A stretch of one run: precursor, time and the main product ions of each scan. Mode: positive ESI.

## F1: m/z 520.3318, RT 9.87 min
485.008;37
483.931;2
459.154;100
441.077;8
415.150;76
397.231;29
396.669;2
371.154;25
353.056;35
351.033;3
327.096;21
311.179;2
309.023;56
283.100;15
267.144;5
265.021;62
239.039;13
223.125;9
221.089;54
219.012;7
177.003;92
175.101;12

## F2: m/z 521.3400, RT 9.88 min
485.109;34
460.176;16
459.200;78
441.238;11
416.185;20
415.183;85
398.219;9
397.121;33
371.180;20
354.053;8
353.121;37
327.139;21
309.085;57
283.215;16
266.083;8
265.151;41
239.165;13
223.142;9
221.018;57
178.128;9
177.048;100
175.001;13

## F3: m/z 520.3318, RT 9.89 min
485.037;43
474.958;6
459.152;98
441.167;12
415.060;86
397.107;45
371.088;29
355.200;4
353.005;64
327.186;23
311.243;6
309.092;57
283.137;19
267.032;6
264.939;55
239.021;8
223.041;13
221.111;63
218.988;10
177.008;100
175.140;10
161.129;4

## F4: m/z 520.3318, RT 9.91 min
485.236;23
479.070;10
478.467;11
474.062;10
473.052;11
460.245;8
459.219;89
441.099;18
415.171;78
397.225;35
371.190;20
353.093;33
327.060;22
309.137;57
283.124;23
267.217;13
265.029;66
239.138;12
223.220;8
221.093;54
177.034;100
175.030;15

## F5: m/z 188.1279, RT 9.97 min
153.067;42
152.078;100
146.899;2
145.925;9
144.908;1
142.967;4
142.116;9
135.020;46
131.151;3
130.123;2
125.111;12
124.080;4
107.102;15
97.092;1

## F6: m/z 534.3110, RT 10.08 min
500.181;10
499.105;100
473.037;26
471.094;26
455.061;16
429.202;18
415.148;18
410.959;30
385.017;9
367.133;39
353.020;16
341.047;9
339.200;10
323.045;59
309.098;20
279.094;36
265.022;21
235.011;53
221.073;22
207.074;13
190.964;21
177.081;30

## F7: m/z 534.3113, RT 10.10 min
500.206;15
499.160;100
473.175;25
471.128;31
455.022;14
429.137;24
416.159;10
415.221;25
411.039;32
385.150;10
366.972;26
353.090;11
339.238;11
323.045;48
309.213;12
279.078;29
265.063;11
235.127;56
220.948;19
206.991;7
191.045;17
177.047;31

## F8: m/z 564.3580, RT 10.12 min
529.126;19
521.439;6
504.156;6
503.179;100
485.215;14
460.313;6
459.149;75
441.060;34
415.099;28
397.047;41
371.181;12
353.104;47
327.286;19
309.041;57
283.120;24
265.035;69
239.178;6
222.978;13
221.073;52
219.133;10
177.096;80
175.072;21

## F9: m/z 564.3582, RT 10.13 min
529.088;27
504.192;5
503.160;100
460.180;6
459.160;66
441.214;32
415.183;26
397.002;40
371.186;16
353.026;55
327.153;23
311.077;7
309.059;68
283.057;20
267.120;12
265.003;40
239.243;5
223.098;12
221.035;51
219.088;12
177.066;72
175.102;10

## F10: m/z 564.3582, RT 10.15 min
529.040;27
504.208;4
503.219;100
459.135;78
441.100;28
415.173;30
397.126;36
371.127;18
355.157;4
353.143;54
327.150;18
311.098;5
309.007;66
283.050;19
267.189;8
265.091;51
239.108;5
223.079;10
221.025;61
218.912;6
177.080;78
175.066;16

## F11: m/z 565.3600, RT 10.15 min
530.069;16
529.145;34
504.069;20
503.176;98
485.128;12
460.052;18
459.124;84
442.174;12
441.107;39
415.143;24
397.111;41
371.127;24
353.044;72
327.063;24
309.059;73
283.094;21
266.082;12
265.028;57
223.097;12
221.010;66
177.034;100
175.006;14

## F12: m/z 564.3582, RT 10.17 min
529.045;37
503.143;100
485.057;10
460.140;10
459.222;91
441.091;28
415.178;34
397.225;43
371.080;21
353.033;61
327.072;21
311.075;8
309.071;68
283.135;18
267.052;10
264.984;71
239.202;10
223.177;10
220.974;61
218.970;9
177.014;83
175.021;10

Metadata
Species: Thalassiosira pseudonana
Mass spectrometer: Thermo Scientific LTQ FT Ultra
Method: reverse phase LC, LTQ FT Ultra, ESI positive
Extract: 90:10 water:acetonitrile
Project: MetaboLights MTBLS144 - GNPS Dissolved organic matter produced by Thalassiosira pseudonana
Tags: Thalassiosira pseudonana
MassIVE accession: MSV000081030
